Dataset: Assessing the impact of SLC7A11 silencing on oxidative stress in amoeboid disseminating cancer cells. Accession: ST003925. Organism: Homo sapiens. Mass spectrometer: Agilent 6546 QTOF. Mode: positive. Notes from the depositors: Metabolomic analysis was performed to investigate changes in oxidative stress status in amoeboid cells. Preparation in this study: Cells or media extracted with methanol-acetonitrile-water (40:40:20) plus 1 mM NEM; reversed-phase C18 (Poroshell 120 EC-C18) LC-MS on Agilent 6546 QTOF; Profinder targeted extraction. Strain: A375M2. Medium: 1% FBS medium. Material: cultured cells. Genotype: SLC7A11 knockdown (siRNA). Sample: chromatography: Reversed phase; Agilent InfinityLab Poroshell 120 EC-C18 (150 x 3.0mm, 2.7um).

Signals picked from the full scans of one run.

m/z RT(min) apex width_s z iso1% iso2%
119.085 17.29 5.4e3 4 - - -
293.293 17.33 8.0e3 5 - - -
285.105 17.33 5.3e3 7 - - -
359.144 17.36 2.1e4 6 1 20 -
617.244 17.36 2.0e4 9 1 36 14
391.327 17.36 1.3e4 6 1 32 -
339.298 17.36 1.1e4 5 - - -
305.170 17.36 6.0e3 11 1 32 -
475.321 17.38 1.1e4 23 1 43 -
450.307 17.38 7.9e3 5 - - -
590.450 17.38 5.7e3 21 - - -
353.347 17.38 5.2e3 14 - - -
329.134 17.39 2.0e4 7 1 20 -
327.175 17.39 1.1e4 6 1 18 -
264.897 17.39 9.1e3 254 - - -
439.226 17.39 5.6e3 8 1 31 -
249.156 17.39 5.5e3 65 - - -
462.842 17.39 5.3e3 12 - - -
467.187 17.41 5.5e3 14 - - -
103.955 17.43 1.4e4 151 - - -
409.340 17.43 1.2e4 7 1 38 -
251.124 17.43 6.8e3 7 - - -
393.206 17.43 5.2e3 47 - - -
113.059 17.44 7.8e3 8 - - -
410.371 17.44 6.2e3 6 - - -
433.340 17.46 2.3e4 5 1 32 -
256.298 17.46 1.5e4 5 - - -
393.149 17.46 1.4e4 6 1 23 -
339.152 17.46 9.8e3 7 1 19 -
181.121 17.48 1.0e4 7 - - -
334.309 17.48 5.2e3 4 - - -
269.136 17.49 2.0e4 6 1 17 -
107.085 17.49 1.7e4 6 - - -
135.079 17.49 1.7e4 5 1 14 -
331.166 17.49 1.0e4 7 - - -
163.074 17.49 1.0e4 6 - - -
209.116 17.49 9.8e3 7 - - -
371.273 17.49 6.7e3 7 - - -
167.105 17.49 6.0e3 6 - - -
367.164 17.49 5.9e3 6 - - -
782.570 17.49 5.6e3 15 - - -
468.306 17.51 2.5e4 7 1 26 -
453.169 17.51 2.1e4 6 1 19 -
104.106 17.51 1.4e4 29 - - -
305.282 17.51 1.1e4 46 - - -
359.145 17.51 8.0e3 7 - - -
329.227 17.51 5.9e3 10 - - -
649.627 17.51 5.5e3 35 - - -
469.144 17.51 5.1e3 8 - - -
490.287 17.53 2.2e4 7 1 35 -
482.357 17.53 1.3e4 26 1 33 -
529.354 17.53 1.2e4 11 1 45 -
410.183 17.53 6.1e3 11 - - -
546.277 17.53 5.7e3 19 - - -
417.141 17.56 2.1e4 6 1 28 -
425.155 17.56 7.7e3 12 - - -
524.294 17.56 6.1e3 19 1 34 -
325.094 17.56 5.3e3 5 - - -
504.340 17.58 1.2e4 30 - - -
493.244 17.58 9.7e3 5 2 68 -
337.319 17.58 8.3e3 5 - - -
347.304 17.58 6.0e3 6 - - -
963.499 17.59 1.2e4 6 1 71 23
351.176 17.59 1.0e4 6 - - -
353.350 17.61 2.3e4 7 1 27 -
194.116 17.61 1.1e4 6 - - -
335.217 17.61 8.9e3 17 - - -
491.127 17.61 7.4e3 5 - - -
471.231 17.63 1.5e4 5 2 52 -
343.149 17.63 8.3e3 9 - - -
209.116 17.63 7.9e3 5 - - -
495.215 17.63 6.3e3 6 - - -
464.380 17.64 6.5e3 10 - - -
935.446 17.64 5.3e3 5 1 54 -
307.074 17.66 1.3e4 6 1 26 -
449.146 17.66 9.0e3 6 - - -
285.092 17.66 7.6e3 6 - - -
319.309 17.68 1.5e4 6 1 27 -
273.087 17.68 1.0e4 7 - - -
391.329 17.68 9.8e3 6 1 35 -
427.170 17.69 1.4e4 18 1 26 -
415.120 17.69 8.9e3 6 - - -
235.131 17.69 8.2e3 9 - - -
319.318 17.69 7.9e3 4 - - -
377.164 17.69 7.5e3 6 - - -
913.548 17.69 7.3e3 6 1 66 -
771.515 17.69 7.1e3 9 1 61 -
496.387 17.69 5.9e3 5 - - -
787.510 17.69 5.3e3 8 1 50 -
929.544 17.69 5.1e3 6 1 64 -
318.314 17.71 1.8e4 5 - - -
330.334 17.71 5.9e3 6 - - -
281.294 17.73 1.7e4 5 1 18 -
371.144 17.73 1.1e4 12 1 26 -
595.282 17.73 6.5e3 25 - - -
280.298 17.74 1.0e4 5 - - -
314.282 17.74 5.5e3 7 - - -
429.185 17.76 8.2e3 39 - - -
760.585 17.76 6.0e3 9 1 58 -
451.191 17.78 1.7e4 6 1 28 -
249.108 17.78 1.4e4 6 1 16 -
307.223 17.78 9.3e3 10 1 26 -
421.217 17.78 6.2e3 7 - - -
423.196 17.79 1.7e4 7 1 24 -
299.100 17.79 1.3e4 6 1 23 -
555.184 17.79 6.8e3 7 - - -
357.165 17.79 5.6e3 7 - - -
555.178 17.81 1.0e4 7 - - -
310.233 17.83 2.1e4 6 1 22 -
315.154 17.83 1.5e4 8 1 20 -
342.371 17.83 1.2e4 6 1 37 -
569.380 17.84 7.7e3 8 1 38 -
331.129 17.84 6.4e3 6 - - -
682.352 17.86 1.2e4 5 1 43 -
118.085 17.86 8.4e3 43 - - -
496.387 17.86 7.6e3 5 - - -
105.953 17.86 6.8e3 224 - - -
417.280 17.86 5.7e3 7 - - -
407.165 17.88 2.5e4 6 1 24 -
285.202 17.88 9.6e3 7 - - -
430.386 17.88 5.5e3 23 - - -
329.227 17.89 8.4e3 8 1 32 -
373.254 17.89 8.0e3 7 1 27 -
363.136 17.89 6.6e3 5 - - -
286.879 17.93 6.8e3 128 - - -
363.140 17.93 5.2e3 6 - - -
583.269 17.94 1.0e4 6 1 33 -
514.237 17.94 5.5e3 12 1 50 -
609.333 17.96 7.0e3 5 - - -
337.233 17.98 1.3e4 8 1 34 -
507.217 17.98 1.1e4 10 1 33 -
621.296 17.98 7.6e3 28 - - -
515.256 17.98 7.1e3 5 2 79 -
437.190 17.98 6.6e3 6 - - -
369.259 17.98 6.2e3 9 - - -
493.164 18.01 9.3e3 5 1 29 -
457.151 18.01 8.9e3 6 - - -
671.254 18.01 5.2e3 8 - - -
352.123 18.01 5.1e3 4 - - -
413.284 18.01 5.1e3 17 - - -
493.244 18.03 2.5e4 6 2 52 -
435.354 18.03 7.2e3 5 1 33 -
528.269 18.04 1.3e4 6 1 35 -
300.288 18.04 6.6e3 9 - - -
572.233 18.04 5.4e3 6 - - -
550.250 18.06 1.2e4 5 1 47 -
643.279 18.06 7.0e3 30 1 41 -
597.246 18.06 5.9e3 10 - - -
381.259 18.08 1.9e4 9 1 20 -
935.447 18.08 1.4e4 5 1 65 28
385.341 18.08 1.2e4 5 - - -
249.181 18.08 9.3e3 7 - - -
425.285 18.08 7.7e3 18 1 36 -
448.251 18.11 7.9e3 13 1 48 -
367.128 18.11 6.5e3 7 - - -
520.248 18.13 2.3e4 6 1 30 -
526.289 18.13 1.7e4 6 1 33 -
548.272 18.13 1.5e4 6 1 41 -
875.446 18.13 7.7e3 5 1 49 -
469.180 18.13 6.7e3 13 1 30 -
570.253 18.13 6.3e3 6 - - -
431.337 18.13 6.0e3 5 - - -
385.272 18.13 5.3e3 5 - - -
494.321 18.14 1.7e4 8 1 38 13
268.299 18.14 7.3e3 6 - - -
413.214 18.14 5.4e3 7 - - -
1051.793 18.16 1.0e4 32 - - -
580.338 18.16 8.5e3 5 1 35 -
337.160 18.18 1.6e4 6 - - -
312.361 18.18 1.1e4 5 - - -
303.155 18.18 1.0e4 8 1 22 -
367.366 18.18 8.7e3 6 1 30 -
487.227 18.18 6.7e3 14 - - -
895.507 18.18 5.5e3 6 1 58 -
357.144 18.18 5.4e3 15 - - -
365.113 18.19 1.9e4 7 1 27 -
383.123 18.19 1.0e4 6 1 24 -
381.087 18.19 9.9e3 7 - - -
879.515 18.19 7.0e3 7 1 61 41
399.097 18.19 6.1e3 6 - - -
897.522 18.19 5.9e3 5 1 78 -
475.363 18.21 6.4e3 8 1 39 37
337.233 18.23 5.1e3 23 - - -
283.261 18.24 1.4e4 7 - - -
337.103 18.26 2.0e4 6 1 25 -
546.254 18.26 1.6e4 7 1 30 -
422.260 18.26 1.3e4 6 1 25 -
241.176 18.26 6.3e3 7 - - -
149.059 18.26 6.2e3 6 - - -
427.388 18.26 6.0e3 5 - - -
400.279 18.26 5.9e3 5 - - -
147.080 18.28 2.5e4 6 - - -
167.069 18.28 2.4e4 6 1 16 -
523.212 18.28 1.5e4 6 1 20 -
400.340 18.28 1.1e4 5 - - -
853.512 18.28 9.7e3 6 1 71 -
361.271 18.28 9.1e3 7 1 27 -
355.083 18.28 8.5e3 6 - - -
869.499 18.28 6.8e3 6 1 67 -
340.355 18.28 6.4e3 6 - - -
